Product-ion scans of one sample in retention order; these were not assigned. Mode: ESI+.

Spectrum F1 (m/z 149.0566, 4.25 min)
strong (>30%): 105.031 77.037
medium (5-30%): 149.056 95.047 106.036
weak (<5%): 78.041

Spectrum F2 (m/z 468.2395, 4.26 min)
strong (>30%): 344.167
medium (5-30%): 345.170 343.159 285.155 468.240
weak (<5%): 286.158 271.139 346.172

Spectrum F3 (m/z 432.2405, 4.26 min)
strong (>30%): 308.167 193.094 263.171
medium (5-30%): 307.159 432.241 180.099 309.171 166.083 205.093 264.174 343.158 175.084 233.077 179.091 261.154 147.087 181.100
weak (<5%): 194.097

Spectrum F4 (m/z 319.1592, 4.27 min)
strong (>30%): 148.073 166.083 194.077
medium (5-30%): 176.067 134.057 149.077 135.064 106.063 167.086 124.073 195.081
weak (<5%): 259.139 136.072 132.078 273.153 177.072 231.144 120.078

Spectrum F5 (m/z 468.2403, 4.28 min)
strong (>30%): 344.167
medium (5-30%): 345.170 343.159 285.155 468.240
weak (<5%): 271.139 286.158 346.172

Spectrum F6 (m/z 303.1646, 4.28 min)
strong (>30%): 180.098
medium (5-30%): 124.073 138.089 181.102 120.079 121.086 96.078
weak (<5%): 148.072 162.088 106.063 134.093

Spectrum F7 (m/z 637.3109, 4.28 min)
strong (>30%): 166.083 319.160 301.148 273.155 148.073 194.077
medium (5-30%): 291.165 320.161 302.151 180.097 343.160 213.119 167.086 303.163 430.190 386.203 274.159 359.151

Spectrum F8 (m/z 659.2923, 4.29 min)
strong (>30%): 341.141
medium (5-30%): 342.144 429.157 325.148 303.128 180.099 319.158 301.150 166.083 447.167 295.161 303.161 657.301 124.073 213.119 431.176 516.224 217.068

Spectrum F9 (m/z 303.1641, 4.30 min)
strong (>30%): 180.098 124.073
medium (5-30%): 138.089 181.101 257.124 120.078 121.086 229.128
weak (<5%): 162.088 258.107 125.077 134.093 96.078 136.110 164.067 148.072 106.063

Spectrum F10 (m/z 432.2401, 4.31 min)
strong (>30%): 308.167 193.093 263.170
medium (5-30%): 307.159 309.169 166.083 432.240 180.099 205.093 264.175 261.153 194.097 124.073 289.151
weak (<5%): 147.088 179.090 207.107 290.157

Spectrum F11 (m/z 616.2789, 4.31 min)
strong (>30%): 414.194 238.067 194.077 180.098 166.082 616.276 250.103 415.181 474.212 597.279 184.093 291.129 240.081
medium (5-30%): 451.197 124.073 303.164 598.281 193.129

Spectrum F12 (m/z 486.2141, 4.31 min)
strong (>30%): 345.138 349.132 168.062 484.291 138.089 182.078 180.098
medium (5-30%): 346.142 289.112 124.073 304.111 350.135 156.074 271.101 108.042 286.103 164.067 438.286

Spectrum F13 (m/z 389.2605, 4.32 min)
strong (>30%): 353.240 157.098 371.250 159.113 247.165 145.098 211.144 197.127 133.098 335.231
medium (5-30%): 354.243 266.133 147.113 143.083 171.112 173.130 105.067 131.082

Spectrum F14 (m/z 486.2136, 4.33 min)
strong (>30%): 484.292 345.137 349.132 156.074 168.062 180.098 138.088
medium (5-30%): 182.078 110.069 362.115 124.073 438.288 346.145 289.113 350.135 304.110 166.083 331.127

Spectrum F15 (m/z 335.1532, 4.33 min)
strong (>30%): 257.123 285.118
medium (5-30%): 229.129 243.108 258.126 210.108 286.120 180.098 215.078 214.118 229.092 303.126 228.086 212.102 148.073 124.073 166.083
weak (<5%): 207.111

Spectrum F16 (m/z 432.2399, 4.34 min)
strong (>30%): 308.167 193.093 263.170
medium (5-30%): 307.159 309.170 432.241 180.098 166.084 205.093 194.096 261.154 289.149 264.175
weak (<5%): 301.147 175.082 124.073 147.089 179.090

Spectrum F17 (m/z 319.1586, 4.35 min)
strong (>30%): 148.072 166.083 194.077
medium (5-30%): 134.057 176.067 149.077 135.064 106.063 124.073 167.086 195.080
weak (<5%): 136.072 132.078 259.139 177.072 273.154 150.086 231.144

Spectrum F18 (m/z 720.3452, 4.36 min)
strong (>30%): 472.198 720.344
medium (5-30%): 473.202 596.270 595.264 474.206
weak (<5%): 597.275

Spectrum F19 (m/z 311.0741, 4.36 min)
strong (>30%): 156.073 156.008 108.042
medium (5-30%): 311.074 92.047 245.098 218.018 154.058 173.055 155.065 157.076
weak (<5%): 230.075 127.047 141.050 157.011 109.045

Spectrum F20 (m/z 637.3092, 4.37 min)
strong (>30%): 345.138 166.082 180.099 386.201 301.149 311.075 319.156 497.205 303.164 347.116 343.158
medium (5-30%): 194.077 359.155 273.151 148.072 213.120 498.210 454.187

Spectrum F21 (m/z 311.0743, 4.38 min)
strong (>30%): 156.073 108.042 156.008
medium (5-30%): 92.047 311.074 154.058 245.098 173.055 218.018 157.076 155.065
weak (<5%): 230.075 141.050 127.047 109.045

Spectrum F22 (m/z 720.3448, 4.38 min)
strong (>30%): 472.198 720.344
medium (5-30%): 473.202 595.264 596.271
weak (<5%): 474.205 597.276 311.074

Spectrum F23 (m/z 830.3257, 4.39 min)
strong (>30%): 180.098 303.164
medium (5-30%): 528.168 403.086 304.167 181.101 311.075 529.171
weak (<5%): 124.073 404.092 301.147 391.092 312.077 305.169

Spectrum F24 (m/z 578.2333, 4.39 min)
strong (>30%): 337.247 462.256 180.097 126.019 319.236 227.138 159.113 575.305
medium (5-30%): 329.141 303.163 199.144 463.259 338.251 124.073 213.158 209.128 503.326 208.059

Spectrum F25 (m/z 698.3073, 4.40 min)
strong (>30%): 450.160 698.306 451.164 573.226
medium (5-30%): 574.232 311.075 180.098 452.161 301.147 575.235 303.167 408.151 410.167
weak (<5%): 302.150 576.239 166.082 325.151 312.079

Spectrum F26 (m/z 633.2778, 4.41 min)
strong (>30%): 508.196 509.203 633.277 510.208
medium (5-30%): 450.194 465.216 436.179 491.194 466.219 511.214 451.195
weak (<5%): 345.136 343.124 376.154 180.097 229.150 437.180 171.109

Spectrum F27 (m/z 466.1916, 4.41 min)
strong (>30%): 180.098
medium (5-30%): 124.073 181.101 303.164 156.073 344.166 422.293 110.069 342.151 343.157 345.138
weak (<5%): 212.069 166.083 297.153 138.089 205.093 193.091

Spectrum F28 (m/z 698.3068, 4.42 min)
strong (>30%): 450.160 698.307
medium (5-30%): 573.226 451.164 574.231 180.098 303.164 301.149 575.236 452.163 408.153
weak (<5%): 410.162 311.076 453.161 576.237 343.162 449.210 283.140

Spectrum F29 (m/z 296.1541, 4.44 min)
strong (>30%): 124.072 285.152 110.057 164.066 125.079 211.117
medium (5-30%): 136.072 283.137 96.078 225.132 212.124 271.137 269.121 270.129 180.097 286.156 106.062 284.142

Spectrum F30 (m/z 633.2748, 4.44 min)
strong (>30%): 508.195 509.201 343.157 633.275 510.206
medium (5-30%): 465.213 180.097 615.255 591.305 466.219 303.161 133.082 450.192 613.283 166.082 387.118 177.107 345.136

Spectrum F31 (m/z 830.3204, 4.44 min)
strong (>30%): 180.097 303.162 591.301
medium (5-30%): 343.158 528.165 403.085 304.163 592.303 181.100 529.172 629.246 124.073 344.160
weak (<5%): 467.228 391.087 301.150 404.084 593.305

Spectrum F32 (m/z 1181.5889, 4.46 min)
strong (>30%): 591.298 592.301
medium (5-30%): 343.154 593.304
weak (<5%): 467.225 466.219 344.157

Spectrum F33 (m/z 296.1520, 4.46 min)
strong (>30%): 124.071 285.150 125.079 110.056 164.065 211.116
medium (5-30%): 136.071 225.131 283.135 271.135 270.127 212.122 96.077 269.120 180.096 286.154 226.136 284.140

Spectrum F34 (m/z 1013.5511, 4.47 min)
strong (>30%): 591.297 592.301
medium (5-30%): 343.154 593.304 467.225 344.157
weak (<5%): 466.219 468.229

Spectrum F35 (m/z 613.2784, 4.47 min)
strong (>30%): 365.135 613.278
medium (5-30%): 366.139 490.215 343.154 321.147 325.141 491.218 591.296 313.142 367.146 344.157
weak (<5%): 506.178 467.223 202.078 466.218 569.289 489.208

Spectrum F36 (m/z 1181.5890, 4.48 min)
strong (>30%): 591.298 592.301
medium (5-30%): 343.154 593.304
weak (<5%): 467.226 344.157

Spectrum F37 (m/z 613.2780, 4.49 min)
strong (>30%): 365.135 613.279
medium (5-30%): 366.138 490.214 343.154 325.141 321.146 591.298 313.142 491.217 202.077
weak (<5%): 367.148 344.158 569.289 489.207 467.222 190.078 592.301

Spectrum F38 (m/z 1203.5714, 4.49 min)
strong (>30%): 613.279 591.298 614.282
medium (5-30%): 592.301 615.284 343.154
weak (<5%): 365.135 593.304 490.215 467.225

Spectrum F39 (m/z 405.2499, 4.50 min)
strong (>30%): 166.080 351.221 369.228 371.245 145.097 157.095 159.111 343.157 119.082 199.142 124.074 147.111 387.237 185.127 180.096 197.127 223.139 183.111

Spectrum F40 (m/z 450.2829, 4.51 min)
strong (>30%): 450.284 110.068 404.280 156.072
medium (5-30%): 405.281 180.096 406.292
weak (<5%): 343.158 166.082 124.072 111.071 157.075 95.058 112.084 157.096 147.113 386.268 173.127

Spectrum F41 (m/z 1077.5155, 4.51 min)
strong (>30%): 591.301 592.304
medium (5-30%): 343.156 593.306
weak (<5%): 467.228 344.160 466.220

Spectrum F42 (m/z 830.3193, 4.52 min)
strong (>30%): 180.097 303.162
medium (5-30%): 528.164 403.084 304.165 181.100 529.172
weak (<5%): 124.071 591.300 391.086 343.155 404.087 828.311 530.162

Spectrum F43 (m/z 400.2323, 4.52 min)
strong (>30%): 142.082 86.094 227.169 343.157 166.083 276.117 124.071 180.095
medium (5-30%): 255.164 398.205 397.201 171.108 96.077 119.081 199.102 183.181 380.193 121.097

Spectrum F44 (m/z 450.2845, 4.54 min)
strong (>30%): 450.285 110.068 156.072 404.281
medium (5-30%): 180.098 405.283 166.082 406.293
weak (<5%): 124.073 343.157 147.113 95.056 157.075 112.084 448.274 447.258 327.127 157.097

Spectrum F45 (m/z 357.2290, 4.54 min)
strong (>30%): 84.079 130.083 147.111
medium (5-30%): 293.215 275.207 193.118 133.098 357.228 129.098 343.157 321.209 85.082 124.072 131.085 248.193 166.081 105.066 339.223

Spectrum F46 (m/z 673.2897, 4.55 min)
strong (>30%): 324.101 124.072 613.270 673.289 655.282 514.205 180.097 209.123 447.164 532.215 166.082
medium (5-30%): 318.136 303.162 192.097 595.258 325.102 637.265 429.157

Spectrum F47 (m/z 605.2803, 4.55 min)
strong (>30%): 482.217 464.207 463.198 465.210 462.190 180.098 301.147 587.271 358.163
medium (5-30%): 483.220 343.156 303.162 359.173 480.202 605.280 404.189 589.283 481.207

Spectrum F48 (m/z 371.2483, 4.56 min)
strong (>30%): 353.238 157.097 159.112 145.097 211.142 171.112 105.067 197.127 131.082 119.083 199.141 252.182 185.127 355.255 133.097 213.158 169.097 225.156

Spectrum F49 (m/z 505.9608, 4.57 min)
strong (>30%): 133.083 89.057 180.098 124.075 166.083 307.137 177.107 102.065
medium (5-30%): 343.160 73.027 504.318 121.099 467.189 301.146 80.052 87.042 303.164 503.298

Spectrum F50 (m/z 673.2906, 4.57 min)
strong (>30%): 324.100 673.288 613.274 655.279 180.097 166.083 514.208 209.124 532.216 124.073
medium (5-30%): 303.161 445.153 637.273 447.162 448.195 192.098 343.157 325.104

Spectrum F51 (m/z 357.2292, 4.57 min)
strong (>30%): 84.079 130.083 293.215 275.206
medium (5-30%): 129.099 147.112 234.107 248.194 321.210 133.098 343.157 166.082 339.223 294.199 193.115 150.088 258.179 131.085

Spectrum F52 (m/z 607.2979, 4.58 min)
strong (>30%): 464.206 482.216 465.209 180.097 463.197
medium (5-30%): 301.147 462.191 587.271 483.220 480.201 481.208 358.163 303.163 297.117 607.304 466.217 605.282 359.166

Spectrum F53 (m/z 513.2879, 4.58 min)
strong (>30%): 309.116 180.097
medium (5-30%): 166.082 303.164 326.141 310.119 89.058 124.073 161.067 301.147 133.082 390.101 343.158 181.101 388.098 225.028
weak (<5%): 177.108 511.259

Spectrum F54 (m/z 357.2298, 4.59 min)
strong (>30%): 84.079 130.083 293.216 275.205
medium (5-30%): 129.098 147.111 234.107 166.083 343.156 124.073 248.194 321.209 193.117 150.087 258.179 339.218 133.098 138.087

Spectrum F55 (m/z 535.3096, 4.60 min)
strong (>30%): 133.082 89.057 124.076 180.098 166.084 177.108
medium (5-30%): 102.065 80.052 73.026 343.156 87.042 301.147 302.981 328.112 131.067 303.163 144.074 111.070

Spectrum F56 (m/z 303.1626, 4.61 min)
strong (>30%): 180.097
medium (5-30%): 124.073 120.077 181.101 138.087 121.085 162.086
weak (<5%): 125.076 243.145 96.078 135.114 273.153

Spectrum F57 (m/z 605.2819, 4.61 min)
strong (>30%): 317.142 464.207 180.097 301.147 463.196 462.190 482.217 303.162 465.212
medium (5-30%): 587.271 315.125 297.116 483.219 480.200 404.186 299.133 302.152 318.145

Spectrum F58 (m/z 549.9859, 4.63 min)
strong (>30%): 133.082 89.058 180.098 124.075 423.230 422.230 547.317 166.082 102.065 301.147 177.107
medium (5-30%): 298.157 343.157 73.026 421.225 303.161 80.053 430.234

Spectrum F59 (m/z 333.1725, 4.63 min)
strong (>30%): 257.159 245.123 302.153 243.144 166.081
medium (5-30%): 301.146 260.146 124.073 274.210 138.088 228.122 164.068 213.100 242.134 227.112 287.132 229.126 217.129

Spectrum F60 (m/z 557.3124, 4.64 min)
strong (>30%): 133.082 206.076 162.108 180.097 261.029 124.074 301.148 303.162 89.057 166.081 379.153 177.108 223.102 98.981 430.237 395.152 525.210 343.157

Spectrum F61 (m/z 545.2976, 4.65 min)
strong (>30%): 421.225 297.153
medium (5-30%): 422.228 271.137 420.217 545.297 298.158 406.202 419.210
weak (<5%): 272.140 407.206 423.232 180.097 299.163 405.194 296.144

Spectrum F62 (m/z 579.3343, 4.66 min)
strong (>30%): 133.082 89.057 577.319 124.076 579.332 177.107 180.098
medium (5-30%): 102.064 166.082 80.052 144.072 301.148 343.158 146.091 155.096 303.163 221.129 131.065

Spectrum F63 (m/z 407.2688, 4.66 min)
strong (>30%): 353.238 325.244 145.097 307.234 371.247 213.157 159.112 199.143 166.082 405.264 335.227 147.113 157.097 197.128 185.128 161.128 343.255 243.135

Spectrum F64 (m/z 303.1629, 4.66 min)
strong (>30%): 180.097
medium (5-30%): 124.072 138.088 120.077 181.100 121.086 136.072 162.086
weak (<5%): 164.065 243.142 301.148 273.152 214.142 109.062 137.092 227.112 228.121

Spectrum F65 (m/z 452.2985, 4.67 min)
strong (>30%): 452.298 406.295 156.072
medium (5-30%): 110.068 407.298
weak (<5%): 408.306 251.172 180.096 157.075 112.083 95.057 166.081 125.092 111.070 159.112 301.145 381.268 145.097

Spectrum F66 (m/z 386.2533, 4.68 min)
strong (>30%): 128.103
medium (5-30%): 241.184 166.081 343.154 86.094 180.097 213.157 129.105
weak (<5%): 185.128 145.097 164.066 124.072 99.041 212.159 284.120 171.111 157.097 119.082

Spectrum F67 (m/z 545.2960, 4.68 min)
strong (>30%): 421.224 297.152
medium (5-30%): 422.226 545.296 420.216 271.137 406.200 298.158 180.096 419.207 272.140 166.082 407.204
weak (<5%): 206.074 423.230 343.153 299.163 303.162

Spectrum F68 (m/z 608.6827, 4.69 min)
strong (>30%): 180.096 303.161
medium (5-30%): 181.100 304.164 484.230 317.141 124.072
weak (<5%): 182.076 301.145 483.223 287.130 485.231 133.082 164.065 347.149

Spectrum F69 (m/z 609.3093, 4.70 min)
strong (>30%): 180.096 303.161
medium (5-30%): 181.099 304.164 484.230 124.072
weak (<5%): 317.140 182.076 287.130 164.066 485.232

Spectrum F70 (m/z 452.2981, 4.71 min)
strong (>30%): 452.298 156.072 406.294 110.067
medium (5-30%): 355.252 407.296 356.255 213.158 133.097
weak (<5%): 159.111 408.305 107.082 145.097 180.096 247.162 157.075 147.112 95.057

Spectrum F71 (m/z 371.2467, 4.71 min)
strong (>30%): 335.226 353.237 166.081 159.111 355.252 145.096 213.158 157.096 197.125 227.136 133.097 183.090 171.111 199.143 343.154 317.217 185.127 211.141

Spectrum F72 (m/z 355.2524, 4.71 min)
strong (>30%): 343.155 114.063
medium (5-30%): 355.251 344.158 166.081 145.097 164.066 353.235 159.111 213.158 107.082 197.125 147.113 133.097 180.097 105.066 199.143 131.080

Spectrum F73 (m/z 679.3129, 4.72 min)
strong (>30%): 192.096 301.146
medium (5-30%): 343.156 492.234 389.158 264.079 204.095 317.176 429.153 554.231 166.082 327.160 193.099 367.155 302.150 536.225 220.090 357.171

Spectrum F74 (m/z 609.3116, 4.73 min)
strong (>30%): 180.097 303.162
medium (5-30%): 181.100 304.165 124.072 484.231
weak (<5%): 317.141 182.076 287.131 164.066 485.234

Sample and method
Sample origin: Homo sapiens
Acquired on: maXis
Preparation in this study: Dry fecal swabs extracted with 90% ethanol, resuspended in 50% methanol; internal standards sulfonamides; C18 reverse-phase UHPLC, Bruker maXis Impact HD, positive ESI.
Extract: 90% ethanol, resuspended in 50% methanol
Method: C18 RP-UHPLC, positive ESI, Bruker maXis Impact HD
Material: feces (swab extract)
Title: feeding study
